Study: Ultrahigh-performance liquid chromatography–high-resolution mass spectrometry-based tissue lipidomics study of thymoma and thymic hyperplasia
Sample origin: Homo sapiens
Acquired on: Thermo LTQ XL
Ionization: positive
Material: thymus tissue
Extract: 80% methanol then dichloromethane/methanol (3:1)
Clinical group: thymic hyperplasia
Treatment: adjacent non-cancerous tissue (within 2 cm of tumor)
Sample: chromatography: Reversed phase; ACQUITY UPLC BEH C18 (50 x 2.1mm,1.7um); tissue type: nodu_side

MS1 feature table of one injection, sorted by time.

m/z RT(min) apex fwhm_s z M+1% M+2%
732.636 8.10 1.3e4 4 - - -
734.631 8.11 1.1e5 15 1 43 15
734.653 8.11 6.0e4 5 - - -
736.555 8.11 4.6e4 13 - - -
734.305 8.11 2.0e4 12 2 110 -
735.024 8.11 1.5e4 9 3 121 -
722.512 8.11 1.4e4 14 - - -
735.152 8.11 1.3e4 8 - - -
728.826 8.11 1.2e4 10 - - -
735.132 8.11 1.2e4 5 - - -
746.062 8.11 1.1e4 4 - - -
780.588 8.13 6.6e4 10 - - -
744.607 8.13 3.9e4 9 - - -
734.804 8.13 3.1e4 9 2 53 -
163.128 8.13 2.8e4 8 - - -
183.896 8.13 2.7e4 15 - - -
770.587 8.13 2.3e4 12 - - -
734.826 8.13 2.3e4 11 - - -
700.579 8.13 2.3e4 9 - - -
840.563 8.13 2.0e4 20 - - -
735.340 8.13 2.0e4 9 3 127 -
797.624 8.13 1.6e4 11 - - -
735.110 8.13 1.5e4 4 3 197 -
734.989 8.13 1.3e4 6 - - -
735.179 8.13 1.3e4 4 - - -
198.004 8.13 1.2e4 11 - - -
740.387 8.13 1.2e4 11 - - -
752.559 8.14 1.0e5 11 1 49 21
735.618 8.14 6.9e4 9 1 32 -
183.645 8.14 6.7e4 15 2 12 -
199.957 8.14 4.3e4 8 - - -
731.578 8.14 3.7e4 6 1 41 -
735.475 8.14 3.6e4 11 - - -
734.315 8.14 2.3e4 10 2 95 -
966.249 8.14 1.9e4 10 - - -
163.240 8.14 1.6e4 8 - - -
734.979 8.14 1.6e4 9 3 102 -
734.930 8.14 1.5e4 8 2 98 -
735.166 8.14 1.2e4 5 - - -
315.513 8.14 1.2e4 10 - - -
241.566 8.14 1.2e4 11 - - -
700.553 8.16 5.3e4 14 1 43 -
756.589 8.16 4.9e4 12 1 46 -
700.501 8.16 4.5e4 13 1 39 -
731.633 8.16 3.8e4 14 - - -
700.487 8.16 2.5e4 9 - - -
734.912 8.16 2.1e4 9 2 127 -
734.232 8.16 1.9e4 7 1 65 -
734.277 8.16 1.5e4 7 2 144 -
734.945 8.16 1.3e4 9 3 117 -
735.209 8.16 1.3e4 8 - - -
734.669 8.17 6.7e4 11 1 38 -
734.485 8.17 6.6e4 14 1 54 -
734.653 8.17 6.4e4 5 1 37 -
734.455 8.17 6.1e4 9 1 36 -
750.560 8.17 4.2e4 5 - - -
682.518 8.17 2.6e4 5 - - -
761.529 8.17 2.5e4 6 - - -
736.887 8.17 2.0e4 11 - - -
734.195 8.17 1.8e4 5 - - -
802.571 8.17 1.6e4 12 - - -
734.957 8.17 1.6e4 10 3 107 -
773.527 8.17 1.5e4 14 - - -
734.967 8.17 1.5e4 11 - - -
735.327 8.17 1.3e4 8 3 200 -
182.905 8.17 1.3e4 11 - - -
734.479 8.19 7.1e4 11 1 50 -
734.662 8.19 5.4e4 15 1 46 -
762.539 8.19 3.6e4 9 - - -
735.442 8.19 2.6e4 10 - - -
781.591 8.19 2.5e4 14 - - -
734.243 8.19 1.6e4 6 - - -
730.578 8.19 1.6e4 18 - - -
175.134 8.19 1.3e4 14 - - -
760.687 8.20 5.2e4 5 - - -
734.707 8.20 2.9e4 12 - - -
166.019 8.20 2.1e4 10 - - -
734.786 8.20 1.8e4 6 3 75 -
760.791 8.20 1.4e4 4 - - -
734.492 8.21 6.4e4 13 1 42 -
734.462 8.21 5.9e4 13 1 44 -
735.651 8.21 3.9e4 16 - - -
186.855 8.21 2.5e4 12 - - -
735.678 8.21 2.3e4 11 - - -
731.544 8.21 1.8e4 6 - - -
735.696 8.21 1.5e4 13 - - -
186.977 8.21 1.1e4 10 - - -
731.584 8.23 3.5e4 7 - - -
966.217 8.23 2.6e4 4 - - -
759.071 8.23 1.6e4 8 - - -
186.983 8.23 1.2e4 7 - - -
760.671 8.24 5.2e4 8 - - -
760.854 8.24 2.4e4 13 - - -
760.889 8.24 2.3e4 4 - - -
166.130 8.24 1.8e4 9 - - -
760.928 8.24 1.7e4 10 - - -
315.500 8.24 1.6e4 10 - - -
760.473 8.26 6.6e4 14 - - -
760.298 8.26 2.2e4 5 2 106 -
792.331 8.26 1.3e4 18 - - -
764.595 8.27 6.9e4 18 - - -
198.085 8.27 6.6e4 10 - - -
798.540 8.27 3.4e4 25 - - -
729.554 8.27 3.0e4 12 - - -
761.447 8.27 2.8e4 7 - - -
760.908 8.27 2.5e4 7 - - -
760.249 8.27 1.9e4 12 - - -
122.125 8.27 1.4e4 10 - - -
760.710 8.29 6.4e4 11 1 50 -
760.428 8.29 5.4e4 9 2 49 -
564.534 8.29 5.4e4 10 - - -
760.447 8.29 4.9e4 12 3 94 -
760.814 8.29 3.4e4 11 1 64 -
760.353 8.29 3.2e4 17 - - -
760.838 8.29 3.2e4 15 - - -
168.910 8.29 2.8e4 9 - - -
768.567 8.29 2.8e4 7 - - -
760.284 8.29 2.7e4 6 2 135 -
760.318 8.29 2.6e4 18 2 96 -
761.732 8.29 2.5e4 10 - - -
760.312 8.29 2.1e4 10 2 119 -
761.284 8.29 2.0e4 11 2 109 -
761.167 8.29 1.7e4 8 - - -
761.316 8.29 1.3e4 8 - - -
730.540 8.30 3.2e4 12 - - -
760.362 8.30 3.2e4 12 3 200 -
190.274 8.30 2.5e4 12 - - -
761.799 8.30 2.0e4 13 - - -
761.010 8.30 2.0e4 12 3 85 -
766.715 8.30 1.7e4 15 - - -
761.263 8.30 1.6e4 7 2 127 -
754.535 8.30 1.5e4 21 - - -
198.004 8.30 1.3e4 26 - - -
190.149 8.32 8.4e4 18 2 15 -
761.537 8.32 6.4e4 22 - - -
763.612 8.32 4.1e4 13 - - -
190.400 8.32 3.9e4 18 - - -
760.385 8.32 3.9e4 10 2 73 -
760.337 8.32 2.9e4 9 2 79 -
169.021 8.32 2.8e4 10 - - -
761.427 8.32 2.4e4 10 3 83 -
760.142 8.32 2.3e4 4 - - -
760.965 8.32 2.1e4 4 3 69 -
760.994 8.32 2.1e4 10 3 92 -
761.409 8.32 2.1e4 9 - - -
761.370 8.32 1.9e4 13 3 170 -
760.135 8.32 1.7e4 5 - - -
818.568 8.32 1.6e4 13 - - -
740.523 8.32 1.4e4 28 - - -
283.450 8.32 1.3e4 20 - - -
761.521 8.33 7.8e4 16 - - -
198.087 8.33 7.8e4 7 - - -
199.959 8.33 5.6e4 10 - - -
429.430 8.33 3.3e4 10 - - -
799.827 8.33 3.1e4 17 - - -
760.328 8.33 3.1e4 10 2 82 -
763.028 8.33 2.7e4 16 - - -
760.870 8.33 2.5e4 15 2 69 -
966.205 8.33 2.5e4 8 - - -
761.418 8.33 2.1e4 8 - - -
735.532 8.33 1.9e4 6 - - -
760.878 8.33 1.9e4 8 2 91 -
760.943 8.33 1.9e4 13 3 84 -
761.056 8.33 1.4e4 10 - - -
174.467 8.33 1.2e4 7 - - -
810.549 8.35 8.0e4 13 1 50 -
734.538 8.35 7.7e4 18 - - -
760.692 8.35 6.7e4 14 1 51 -
760.455 8.35 5.5e4 16 2 49 -
761.498 8.35 3.5e4 22 1 62 -
760.272 8.35 2.1e4 11 1 74 -
876.553 8.35 1.8e4 19 - - -
762.720 8.35 1.7e4 11 - - -
198.166 8.35 1.6e4 32 - - -
811.497 8.35 1.6e4 8 - - -
174.578 8.35 1.5e4 7 - - -
524.625 8.35 1.3e4 17 - - -
283.742 8.36 9.8e4 61 - - -
761.653 8.36 8.4e4 12 - - -
760.481 8.36 7.6e4 18 - - -
199.961 8.36 4.7e4 10 - - -
761.474 8.36 4.0e4 10 - - -
760.774 8.36 3.9e4 16 - - -
839.624 8.36 3.0e4 16 - - -
196.252 8.36 2.3e4 12 - - -
760.974 8.36 2.3e4 12 - - -
761.448 8.36 2.2e4 5 - - -
760.861 8.36 2.1e4 10 2 80 -
618.378 8.36 2.1e4 13 - - -
565.538 8.36 1.9e4 14 - - -
760.163 8.36 1.7e4 6 - - -
283.839 8.36 1.7e4 15 - - -
799.544 8.36 1.5e4 17 - - -
190.859 8.36 1.2e4 11 - - -
202.653 8.37 4.5e4 14 - - -
761.513 8.37 4.1e4 17 - - -
811.537 8.37 3.2e4 11 - - -
760.830 8.37 2.6e4 17 2 76 -
848.555 8.37 2.4e4 23 - - -
636.548 8.37 1.3e4 8 - - -
721.558 8.37 1.3e4 13 - - -
196.371 8.37 1.2e4 10 - - -
836.652 8.37 1.1e4 11 - - -
762.569 8.39 3.7e4 7 - - -
736.595 8.39 2.6e4 8 - - -
761.724 8.39 2.5e4 7 - - -
760.288 8.39 2.2e4 6 - - -
760.302 8.39 2.0e4 15 - - -
196.383 8.39 1.2e4 6 - - -
762.623 8.40 4.0e4 24 - - -
787.573 8.40 3.1e4 8 - - -
797.587 8.40 1.1e4 9 - - -
810.689 8.42 4.9e4 13 - - -
810.492 8.42 4.4e4 11 - - -
810.511 8.42 4.0e4 11 1 50 -
810.722 8.42 3.9e4 12 1 53 -
770.622 8.42 3.1e4 8 - - -
762.524 8.42 2.8e4 16 1 66 -
810.355 8.42 1.2e4 6 - - -
811.643 8.43 1.1e5 12 1 27 -
811.573 8.43 9.9e4 6 1 31 -
810.663 8.43 7.3e4 10 1 43 -
720.556 8.43 3.2e4 10 - - -
429.434 8.43 3.0e4 4 - - -
810.455 8.43 2.9e4 11 - - -
810.433 8.43 2.6e4 6 - - -
761.699 8.43 2.5e4 19 - - -
202.904 8.43 2.3e4 14 - - -
810.415 8.43 2.0e4 7 3 96 -
906.592 8.43 1.9e4 6 - - -
761.712 8.43 1.8e4 13 - - -
663.453 8.43 1.7e4 12 - - -
761.812 8.43 1.3e4 11 - - -
810.362 8.43 1.2e4 4 - - -
122.125 8.43 1.1e4 10 - - -
787.584 8.45 5.6e4 5 - - -
762.528 8.45 3.8e4 37 1 50 -
732.557 8.45 2.7e4 33 1 48 -
706.575 8.45 2.3e4 17 - - -
930.605 8.45 1.7e4 11 1 71 -
786.481 8.45 1.6e4 7 - - -
932.620 8.46 4.7e4 9 1 53 -
832.581 8.46 3.9e4 17 1 57 -
717.526 8.46 1.3e4 16 - - -
608.524 8.48 4.8e4 16 1 47 -
786.663 8.48 4.2e4 11 - - -
795.573 8.48 4.1e4 11 - - -
786.696 8.48 2.4e4 9 - - -
786.683 8.48 2.3e4 4 - - -
772.547 8.48 2.0e4 21 - - -
797.086 8.48 1.5e4 13 - - -
844.536 8.48 1.3e4 12 - - -
773.616 8.48 1.1e4 11 - - -
706.594 8.49 2.1e4 22 - - -
520.506 8.49 1.2e4 13 - - -
786.564 8.51 6.9e4 11 - - -
702.549 8.51 3.0e4 6 1 56 -
786.650 8.52 5.1e4 11 1 43 -
199.959 8.52 3.4e4 5 - - -
760.770 8.52 1.5e4 14 - - -
747.573 8.52 1.5e4 13 - - -
771.573 8.52 1.4e4 7 - - -
811.648 8.54 4.2e4 8 - - -
735.517 8.54 1.5e4 5 - - -
906.607 8.55 7.8e4 11 - - -
760.682 8.55 3.8e4 12 - - -
734.482 8.55 2.6e4 11 - - -
734.670 8.55 2.4e4 19 - - -
772.525 8.55 1.9e4 15 - - -
744.574 8.55 1.6e4 13 - - -
1143.926 8.55 1.2e4 10 - - -
104.070 8.55 1.1e4 5 - - -
734.624 8.57 4.0e4 17 - - -
250.956 8.57 1.1e4 15 - - -
183.896 8.57 1.1e4 12 - - -
760.488 8.58 2.4e4 28 - - -
760.735 8.58 2.3e4 11 - - -
734.713 8.58 1.8e4 8 - - -
760.781 8.58 1.6e4 11 - - -
798.625 8.58 1.5e4 18 - - -
611.185 8.58 1.4e4 6 - - -
241.561 8.58 1.1e4 10 - - -
782.605 8.59 4.9e4 11 1 56 -
862.630 8.59 4.7e4 14 1 64 -
907.610 8.59 3.4e4 11 - - -
429.405 8.59 2.9e4 15 1 34 -
837.545 8.59 2.0e4 23 - - -
757.557 8.59 1.8e4 34 - - -
189.102 8.59 1.7e4 16 - - -
812.650 8.59 1.4e4 5 - - -
731.637 8.59 1.1e4 10 - - -
734.633 8.61 5.0e4 15 1 43 -
735.607 8.61 4.7e4 12 - - -
746.571 8.61 2.2e4 38 - - -
735.511 8.61 2.0e4 17 - - -
780.590 8.61 1.9e4 11 1 61 -
735.523 8.61 1.7e4 10 - - -
734.443 8.61 1.6e4 10 - - -
759.070 8.61 1.5e4 9 - - -
700.554 8.61 1.4e4 8 - - -
818.604 8.62 4.0e4 13 1 61 -
734.486 8.62 2.1e4 6 - - -
582.593 8.62 2.0e4 8 - - -
734.699 8.62 1.9e4 7 - - -
727.567 8.62 1.7e4 7 - - -
734.456 8.62 1.7e4 13 - - -
750.564 8.62 1.7e4 8 - - -
735.502 8.62 1.2e4 10 - - -
726.525 8.64 1.2e4 11 - - -
274.275 8.64 1.1e4 12 - - -
174.160 8.65 1.7e4 17 - - -
386.354 8.65 1.7e4 13 - - -
734.690 8.65 1.4e4 11 - - -
731.575 8.65 1.2e4 5 - - -
820.584 8.65 1.2e4 4 - - -
116.143 8.65 1.1e4 14 - - -
734.646 8.67 2.8e4 8 - - -
734.613 8.68 6.7e4 19 1 28 14
734.623 8.68 3.6e4 6 1 52 -
732.629 8.68 2.0e4 11 - - -
729.553 8.68 1.6e4 27 - - -
198.086 8.70 6.3e4 6 - - -
734.529 8.70 3.1e4 7 - - -
429.437 8.70 2.6e4 21 - - -
786.304 8.70 2.1e4 14 - - -
618.386 8.70 1.5e4 19 - - -
786.485 8.71 7.8e4 16 1 48 14
786.725 8.71 6.6e4 17 1 52 24
760.687 8.71 3.0e4 12 - - -
787.782 8.71 2.4e4 7 - - -
761.639 8.71 1.8e4 31 - - -
792.329 8.71 1.1e4 12 - - -
786.684 8.73 8.1e4 19 - - -
813.637 8.73 4.5e4 11 - - -
788.645 8.73 4.5e4 20 - - -
786.441 8.73 4.4e4 5 1 57 -
786.410 8.73 3.7e4 18 3 176 -
786.362 8.73 2.8e4 11 2 105 -
902.568 8.73 2.3e4 18 - - -
787.483 8.73 2.3e4 19 3 79 -
193.360 8.73 2.0e4 21 - - -
762.573 8.73 1.3e4 6 - - -
786.462 8.74 5.5e4 14 - - -
786.476 8.74 5.1e4 8 3 72 -
786.262 8.74 2.5e4 14 - - -
786.274 8.74 2.0e4 21 1 68 -
786.937 8.74 2.0e4 13 2 124 -
174.691 8.74 2.0e4 4 - - -
787.828 8.74 1.8e4 12 - - -
788.753 8.74 1.5e4 5 - - -
780.237 8.74 1.5e4 18 - - -
693.527 8.74 1.1e4 11 - - -
198.082 8.76 6.3e4 13 - - -
809.585 8.76 5.4e4 48 - - -
787.738 8.76 3.7e4 17 - - -
786.338 8.76 3.1e4 15 - - -
787.417 8.76 2.3e4 4 3 116 -
786.192 8.76 2.1e4 9 - - -
789.203 8.76 1.7e4 8 - - -
843.583 8.76 1.5e4 11 - - -
196.903 8.77 3.8e4 23 - - -
786.325 8.77 3.1e4 6 - - -
787.876 8.77 2.4e4 6 - - -
787.809 8.77 2.3e4 13 1 66 -
786.256 8.77 2.3e4 15 - - -
787.784 8.77 2.2e4 17 - - -
786.226 8.77 1.9e4 11 - - -
786.165 8.77 1.7e4 7 - - -
412.778 8.77 1.7e4 8 - - -
792.569 8.77 1.7e4 11 - - -
786.103 8.77 1.1e4 5 - - -
273.494 8.79 3.1e4 15 - - -
786.295 8.79 2.4e4 11 2 118 -
786.243 8.79 2.4e4 14 1 62 -
786.208 8.79 2.1e4 9 - - -
789.332 8.79 1.3e4 7 3 111 -
788.463 8.79 1.2e4 8 2 146 -
786.692 8.80 9.4e4 16 1 62 18
196.653 8.80 8.1e4 22 2 16 -
786.496 8.80 7.8e4 12 - - -
196.778 8.80 3.4e4 13 - - -
787.744 8.80 3.1e4 9 - - -
174.802 8.80 2.8e4 11 - - -
786.842 8.80 2.5e4 15 - - -
789.169 8.80 2.3e4 18 - - -
903.574 8.80 2.2e4 8 - - -
786.320 8.80 2.1e4 10 - - -
787.042 8.80 1.9e4 7 - - -
787.855 8.80 1.8e4 5 - - -
786.183 8.80 1.7e4 7 - - -
787.017 8.80 1.6e4 12 - - -
786.073 8.80 1.6e4 8 3 222 -
786.139 8.80 1.5e4 5 - - -
786.523 8.81 8.7e4 16 1 52 -
787.655 8.81 7.3e4 21 1 40 -
787.548 8.81 6.1e4 26 - - -
198.080 8.81 6.0e4 6 - - -
785.599 8.81 4.6e4 12 - - -
824.554 8.81 4.0e4 21 1 53 -
786.366 8.81 3.8e4 11 - - -
